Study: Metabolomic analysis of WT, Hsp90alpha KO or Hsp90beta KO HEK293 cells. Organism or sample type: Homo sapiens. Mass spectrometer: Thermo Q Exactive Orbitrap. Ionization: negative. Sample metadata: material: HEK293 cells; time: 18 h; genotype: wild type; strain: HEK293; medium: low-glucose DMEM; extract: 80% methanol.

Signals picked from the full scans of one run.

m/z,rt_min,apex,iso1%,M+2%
204.004,11.65,4.1e5,-,-
188.056,11.67,3.3e7,9,5
261.073,11.67,7.1e6,11,15
177.040,11.67,1.7e6,-,-
145.051,11.67,7.0e5,-,-
144.067,11.67,5.6e5,-,-
89.024,11.69,3.8e6,-,-
243.062,11.69,8.5e5,9,-
474.149,11.69,6.2e5,-,-
141.017,11.71,2.5e6,-,-
143.108,11.71,4.6e5,-,-
217.003,11.71,4.2e5,-,-
161.046,11.73,1.6e6,-,-
162.041,11.73,1.2e6,-,-
118.051,11.73,7.8e5,-,-
314.119,11.75,1.2e6,9,14
308.099,11.75,5.6e5,16,13
130.087,11.77,1.1e6,-,-
237.055,11.77,1.1e6,-,-
233.078,11.77,8.0e5,13,-
207.045,11.77,5.3e5,8,-
258.038,11.79,8.5e5,-,-
243.042,11.79,7.4e5,10,-
124.040,11.79,4.6e5,-,-
274.105,11.79,4.1e5,-,-
443.128,11.81,4.5e5,17,-
221.060,11.83,2.7e7,8,5
174.017,11.83,5.3e6,-,-
171.006,11.83,2.7e6,6,9
396.084,11.83,1.8e6,9,4
393.074,11.83,8.6e5,14,8
224.070,11.83,4.9e5,-,-
78.959,11.83,4.1e5,-,-
127.015,11.85,5.0e5,-,-
253.050,11.85,3.9e5,-,-
432.096,11.87,1.6e6,14,4
385.052,11.87,5.7e5,-,-
96.970,11.89,6.1e6,-,-
349.064,11.89,1.2e6,7,-
346.054,11.89,6.5e5,12,14
156.030,11.91,4.5e5,12,-
78.959,11.93,5.1e6,-,-
124.040,11.93,4.9e5,11,-
174.041,11.95,8.4e7,7,3
138.020,11.95,4.4e6,-,-
114.020,11.95,7.8e5,-,-
130.051,11.97,1.7e6,7,3
843.154,11.97,1.0e6,24,6
211.026,11.97,8.9e5,-,-
385.077,11.97,7.2e5,13,4
289.995,11.97,6.7e5,-,-
273.038,11.97,5.1e5,-,-
210.028,11.99,8.6e7,5,1
421.064,11.99,8.8e6,9,2
192.018,11.99,7.7e6,5,1
632.106,11.99,2.2e6,16,-
120.981,11.99,9.8e5,-,-
232.010,11.99,6.0e5,-,-
174.033,11.99,5.6e5,-,-
156.030,11.99,4.9e5,11,-
323.028,12.03,1.5e6,14,24
328.045,12.03,1.0e6,13,5
155.002,12.03,4.7e5,-,-
429.032,12.05,7.3e5,-,-
203.067,12.05,6.9e5,-,-
156.030,12.05,4.4e5,-,-
131.035,12.05,4.2e5,-,-
426.022,12.07,9.5e6,12,9
637.064,12.07,6.5e5,17,12
112.052,12.09,4.4e5,-,-
606.077,12.11,1.3e7,20,12
611.096,12.11,3.3e6,-,-
612.100,12.11,2.7e6,25,30
617.116,12.11,1.1e6,14,22
333.059,12.11,9.9e5,12,-
519.041,12.11,8.6e5,-,-
96.970,12.13,2.3e7,-,-
302.533,12.13,2.9e6,23,-
431.039,12.13,2.2e6,15,-
609.087,12.13,1.3e6,50,-
305.042,12.13,7.2e5,25,13
269.978,12.15,7.4e5,-,-
305.544,12.15,6.0e5,30,-
172.001,12.15,6.0e5,-,-
308.005,12.17,3.4e6,5,2
405.982,12.17,2.9e6,6,3
132.946,12.17,1.7e6,-,-
194.013,12.17,1.0e6,-,-
92.035,12.17,9.9e5,-,-
503.959,12.17,9.2e5,-,-
523.999,12.17,9.1e5,13,8
138.020,12.19,4.2e6,-,-
402.995,12.19,1.3e6,12,9
319.037,12.19,5.2e5,-,-
158.925,12.19,5.1e5,-,-
147.030,12.21,1.4e6,11,-
96.970,12.23,1.8e8,-,-
117.019,12.25,5.1e6,-,-
112.986,12.25,2.3e6,-,-
194.955,12.25,1.4e6,-,-
191.020,12.25,8.2e5,8,-
174.947,12.25,6.6e5,-,-
189.052,12.25,6.6e5,8,-
255.233,12.25,6.3e5,-,-
78.959,12.27,1.0e7,-,-
390.900,12.27,7.7e6,-,-
488.877,12.27,1.9e6,-,-
134.943,12.27,1.3e6,-,-
586.857,12.27,8.2e5,-,-
194.946,12.29,2.4e8,0,2
96.970,12.29,1.9e8,0,1
176.936,12.29,7.5e7,0,1
292.923,12.29,6.7e7,1,2
132.946,12.29,3.9e6,-,-
89.024,12.29,2.9e6,-,-
167.997,12.29,4.1e5,-,-
78.959,12.31,1.1e7,-,-
158.925,12.31,1.3e6,-,-
156.991,12.31,1.1e6,-,-
216.928,12.31,6.8e5,-,-
287.995,12.31,5.8e5,-,-
118.023,12.31,5.3e5,-,-
194.943,12.33,2.9e6,-,-
176.928,12.33,6.1e5,-,-
292.906,12.33,4.7e5,-,-
190.018,12.37,1.0e6,-,-
88.004,12.37,9.5e5,-,-
115.050,12.37,4.6e5,-,-
128.035,12.39,5.7e6,-,-
112.040,12.39,1.0e6,-,-
684.840,12.39,5.1e5,-,-
87.009,12.41,7.0e5,-,-
193.028,12.41,5.1e5,-,-
89.024,12.43,3.5e6,-,-
119.035,12.45,7.1e6,-,-
112.986,12.47,2.2e6,-,-
96.973,12.47,8.2e5,-,-
512.822,12.49,1.6e6,-,-
414.846,12.49,1.2e6,7,-
259.022,12.49,4.6e5,-,-
138.020,12.51,4.3e6,-,-
265.043,12.51,6.1e5,-,-
96.970,12.53,1.1e8,-,-
147.021,12.64,6.7e5,-,-
112.986,12.66,2.3e6,-,-
196.895,12.66,1.8e6,-,-
241.060,12.66,4.7e5,-,-
75.009,12.68,7.3e5,-,-
155.002,12.72,4.2e5,-,-
133.014,12.74,4.7e5,-,-
412.882,12.76,1.6e6,-,-
145.014,12.78,1.5e7,9,12
242.991,12.78,9.2e5,10,14
101.024,12.80,2.2e6,11,4
510.859,12.82,5.1e5,-,-
314.905,12.84,1.3e6,-,-
118.051,12.84,4.9e5,-,-
289.033,12.84,4.2e5,10,-
134.018,12.87,1.1e6,-,-
96.970,12.93,2.7e7,-,-
184.002,12.93,9.8e5,7,-
314.119,12.93,4.0e5,8,12
230.991,13.01,1.0e6,11,9
87.009,13.01,6.4e5,-,-
155.002,13.01,4.6e5,-,-
133.014,13.03,5.8e7,9,9
138.020,13.03,4.5e6,-,-
136.024,13.03,2.1e6,8,4
177.040,13.03,1.7e6,-,-
266.968,13.05,8.8e5,-,-
168.991,13.08,2.6e6,4,1
172.001,13.08,5.2e5,-,-
133.019,13.08,4.3e5,13,109
141.017,13.10,1.8e6,-,-
115.004,13.12,3.1e6,9,9
78.959,13.16,1.6e6,-,-
138.020,13.20,4.4e6,-,-
112.999,13.20,5.9e5,-,-
511.005,13.22,3.7e6,16,5
571.070,13.22,3.4e6,20,-
576.087,13.22,2.7e6,11,8
78.959,13.22,1.8e6,-,-
217.003,13.22,1.1e6,7,-
265.043,13.22,1.0e6,-,-
574.080,13.22,9.3e5,-,-
568.060,13.22,6.1e5,49,-
575.084,13.22,6.1e5,-,-
587.982,13.22,5.1e5,28,18
505.988,13.24,1.6e7,13,9
426.022,13.24,3.5e6,13,10
263.475,13.24,1.6e6,25,-
570.067,13.24,1.4e6,-,-
565.050,13.24,1.2e6,24,-
508.998,13.24,1.2e6,50,-
573.077,13.24,1.1e6,-,-
293.486,13.24,1.1e6,27,-
603.968,13.24,9.6e5,-,-
252.491,13.24,8.8e5,10,-
431.039,13.24,8.3e5,17,-
259.022,13.24,6.4e5,10,10
